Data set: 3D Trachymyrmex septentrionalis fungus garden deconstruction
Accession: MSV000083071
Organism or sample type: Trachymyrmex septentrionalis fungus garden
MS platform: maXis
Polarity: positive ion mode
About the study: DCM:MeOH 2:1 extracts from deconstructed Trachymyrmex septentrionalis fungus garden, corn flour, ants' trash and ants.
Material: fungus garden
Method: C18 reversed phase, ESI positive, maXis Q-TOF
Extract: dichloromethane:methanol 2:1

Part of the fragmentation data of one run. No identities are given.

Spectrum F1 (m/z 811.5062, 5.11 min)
811.5043	100
333.1998	7
794.5051	5
371.1873	4
793.5129	4
305.0894	3
561.1734	3
709.3683	3
355.1777	3
602.0018	3
137.0574	3
173.0755	3
299.0730	3
376.9845	3

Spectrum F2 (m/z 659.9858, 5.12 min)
367.1778	100
349.1969	68
349.1743	57
385.1895	52
333.2038	40
368.1808	23
350.1666	17
209.0794	17
347.1816	15
350.1974	14
657.3769	11
331.1585	11
386.1927	9
351.1921	9

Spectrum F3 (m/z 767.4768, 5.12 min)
453.1881	100
454.1906	78
767.4832	40
455.1974	29
334.2104	8
333.2012	8
335.2250	6
456.1948	4
457.2201	4
765.3887	3
749.4371	3
293.2182	3
135.0818	3
283.1128	2

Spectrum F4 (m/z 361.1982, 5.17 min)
361.1972	100
202.1095	18
102.0950	8
154.9973	7
209.1247	6
123.1206	5
233.1606	5
253.0126	5
348.1628	5
205.0863	4
249.1121	4
306.0167	4
177.0903	4
301.0803	4

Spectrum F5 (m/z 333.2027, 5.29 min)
333.2029	100
202.1069	18
273.1477	11
102.0909	8
98.9752	5
331.1679	5
145.0949	4
177.1393	4
247.1210	4
100.0767	4
123.1190	4
324.2097	4
179.1083	4
105.0734	4

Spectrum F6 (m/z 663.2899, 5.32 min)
337.2719	100
338.2764	18
333.2004	17
367.1774	10
337.2296	9
95.0871	7
622.0253	6
339.2813	6
334.2043	6
355.1890	6
335.2104	5
97.1034	4
349.1703	4
368.1899	4

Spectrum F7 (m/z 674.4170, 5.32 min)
245.0818	100
261.1091	24
349.1940	17
246.0863	16
347.1812	13
201.0912	12
367.1804	9
186.0734	6
247.0840	5
202.0988	4
262.1171	4
350.2004	4
142.0200	3
333.2044	3

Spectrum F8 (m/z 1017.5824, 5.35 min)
283.0848	100
365.1622	80
383.1737	57
295.0845	25
691.3741	20
265.0751	19
366.1658	18
603.2828	14
301.0960	14
347.1530	12
384.1783	12
284.0895	11
231.0547	9
367.1737	7

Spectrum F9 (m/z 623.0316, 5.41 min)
540.0043	100
623.0308	99
477.9887	42
558.0167	34
393.9702	22
455.9864	18
475.9933	17
413.9754	16
415.9716	11
541.0104	10
331.9530	9
351.9599	7
289.9433	7
457.9830	5

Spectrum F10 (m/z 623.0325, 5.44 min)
623.0327	100
540.0058	98
477.9892	37
558.0181	33
393.9720	22
475.9934	22
455.9879	15
541.0056	14
415.9728	13
413.9747	12
331.9529	11
351.9597	7
457.9829	7
289.9426	6

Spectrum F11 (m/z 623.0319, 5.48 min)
540.0053	100
623.0315	99
477.9886	40
558.0159	34
475.9922	21
393.9700	20
455.9843	18
413.9767	14
541.0074	14
415.9708	13
331.9530	11
351.9608	8
457.9817	6
353.9560	5

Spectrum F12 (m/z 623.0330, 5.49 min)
540.0060	100
623.0327	92
477.9891	42
558.0160	33
475.9934	26
393.9698	24
455.9874	21
415.9736	15
413.9784	14
331.9536	13
541.0086	10
351.9604	7
353.9553	6
289.9440	6

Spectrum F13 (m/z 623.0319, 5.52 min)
623.0282	100
540.0028	90
477.9865	42
558.0137	35
393.9684	26
455.9850	22
475.9928	21
413.9760	15
415.9693	14
331.9522	12
541.0082	11
351.9594	8
289.9420	7
457.9791	7

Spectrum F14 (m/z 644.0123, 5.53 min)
331.1876	100
335.2216	47
332.1919	21
336.2267	18
602.0277	12
318.3027	11
300.2914	10
282.2808	10
333.1961	9
456.7583	9
334.2100	8
644.0185	8
376.1805	7
353.1574	6

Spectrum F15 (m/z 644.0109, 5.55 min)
331.1873	100
332.1911	30
335.2184	21
333.1937	12
644.0122	6
337.2632	5
334.0791	4
230.1033	4
363.2078	3
332.1570	3
336.2244	3
431.1602	2
391.9849	2
139.1107	2

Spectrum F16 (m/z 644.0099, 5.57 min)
331.1862	100
335.2196	57
332.1917	26
333.2016	21
336.2216	8
644.0076	7
334.2035	6
337.2162	3
185.0967	3
407.0927	3
313.1757	3
501.1429	3
337.2481	2
602.0162	2

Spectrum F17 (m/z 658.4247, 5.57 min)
230.0962	100
186.1052	69
331.1852	67
185.1010	35
365.1626	26
578.4135	24
614.4254	21
332.1891	19
335.2137	17
207.1030	13
231.1051	12
353.1808	12
333.2101	12
187.1101	11

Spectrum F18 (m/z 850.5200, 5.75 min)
483.2454	100
542.3189	91
146.9823	46
484.2527	21
543.3212	20
337.2730	15
353.1660	8
360.2561	6
544.3243	5
544.2695	5
485.2688	5
359.2613	4
283.1646	4
338.2849	3

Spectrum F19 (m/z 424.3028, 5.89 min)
124.0398	100
424.3013	58
125.0455	11
422.0774	4
112.0435	4
199.1069	4
116.0450	3
140.0358	3
152.0758	3
102.0981	3
349.1654	3
406.3621	3
366.2963	3
159.0906	3

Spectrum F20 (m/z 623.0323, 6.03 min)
623.0315	100
540.0062	100
558.0170	38
477.9890	35
475.9926	22
393.9695	22
455.9858	18
415.9714	15
413.9762	14
541.0087	12
331.9541	11
351.9571	8
289.9445	8
457.9815	6

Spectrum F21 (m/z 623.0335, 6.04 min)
540.0052	100
623.0308	99
477.9887	42
558.0159	38
393.9698	27
455.9876	23
475.9926	22
413.9779	15
415.9719	15
541.0118	12
331.9513	12
351.9594	9
457.9847	9
289.9433	8

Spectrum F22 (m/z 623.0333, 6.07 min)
623.0311	100
540.0052	98
477.9886	39
558.0167	34
475.9935	27
455.9856	22
393.9701	21
413.9733	15
415.9712	14
541.0073	12
331.9533	11
351.9587	8
289.9420	7
457.9824	6

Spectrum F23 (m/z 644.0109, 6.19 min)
349.2343	100
351.1834	35
350.2355	28
369.1965	25
367.1660	22
317.2055	21
318.2070	18
644.0034	13
185.0947	13
349.1476	10
352.1867	10
186.0993	9
308.1239	8
351.2555	8

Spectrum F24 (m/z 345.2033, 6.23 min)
345.2010	100
202.1082	17
145.0510	13
317.2090	8
123.1190	6
149.0611	4
249.1613	4
203.1168	4
169.1037	4
190.1064	4
193.1508	4
315.1742	4

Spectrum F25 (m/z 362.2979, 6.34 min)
340.3183	100
283.2623	80
102.0919	62
302.1969	56
123.1177	42
284.2611	25
303.1988	11
341.3255	9
95.0875	9
162.0759	8
202.1065	8
145.0479	7
203.1078	6
246.1272	6

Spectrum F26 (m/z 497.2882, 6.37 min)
497.2834	100
371.2219	92
325.2148	27
372.2201	26
353.2078	25
229.0827	16
107.0855	6
184.0758	6
172.0822	5
326.2213	5
291.1931	5
494.2601	5
149.0576	5
150.0699	4

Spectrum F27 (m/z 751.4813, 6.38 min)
751.4824	100
583.2929	2
693.4720	2
103.0411	1
339.2802	1
694.4667	1
353.2536	1
525.2797	1
184.0701	1
229.0779	1
269.0740	1
139.0793	1
582.0205	1
317.2094	1

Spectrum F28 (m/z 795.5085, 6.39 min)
795.5092	100
317.2147	2
627.3228	2
498.2859	1
729.4254	1
173.1308	1
223.1463	1
186.1029	1
209.1088	1
499.3123	1
738.5585	1
207.8502	1
366.1555	1
481.2646	1

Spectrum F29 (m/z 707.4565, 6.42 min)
707.4563	100
539.2742	3
649.4542	2
650.4411	1
249.1113	1
261.1079	1

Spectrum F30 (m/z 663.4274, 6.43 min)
663.4294	100
605.4224	5
495.2425	5
622.0351	3
496.2411	1
606.4190	1
661.4357	1
351.1840	1
408.3131	1
437.2430	1
261.1201	1
291.2055	1
253.1651	1
319.1196	1
